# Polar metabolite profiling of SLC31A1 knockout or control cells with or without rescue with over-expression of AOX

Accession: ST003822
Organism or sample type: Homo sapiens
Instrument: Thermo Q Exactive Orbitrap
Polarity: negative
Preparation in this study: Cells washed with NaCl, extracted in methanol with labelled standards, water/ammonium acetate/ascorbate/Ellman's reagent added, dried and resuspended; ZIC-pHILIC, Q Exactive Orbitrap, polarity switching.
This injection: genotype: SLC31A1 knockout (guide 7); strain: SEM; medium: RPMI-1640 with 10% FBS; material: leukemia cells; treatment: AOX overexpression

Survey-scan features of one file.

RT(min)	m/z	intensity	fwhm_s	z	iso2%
18.92	355.873	1.9e5	31	-	-
18.92	562.801	1.5e5	35	-	-
18.95	840.707	1.2e5	25	-	-
18.95	612.801	9.8e4	25	-	-
18.97	400.869	5.6e5	33	-	-
18.97	628.774	1.9e5	31	-	-
18.97	375.869	1.6e5	28	-	-
18.97	440.861	2.5e5	34	-	-
18.97	408.856	2.0e5	34	-	-
18.97	506.833	1.4e5	28	-	-
18.97	383.857	1.1e5	34	-	-
19.00	689.745	7.8e4	28	-	-
19.02	347.887	1.5e5	24	-	-
19.05	91.022	4.8e5	56	-	-
19.05	127.004	2.3e5	75	-	-
19.05	367.883	1.2e5	21	-	-
19.08	546.825	8.9e4	28	-	-
19.08	257.982	8.0e4	5	-	-
19.26	129.020	5.3e5	17	-	-
19.34	94.993	4.5e5	57	-	-
19.57	91.022	4.1e5	6	-	-
19.81	145.015	4.6e5	17	-	-
19.81	99.009	3.7e5	8	-	-
19.83	129.020	5.2e5	23	-	-
19.86	128.036	5.3e5	19	-	-
19.86	91.022	4.4e5	14	-	-
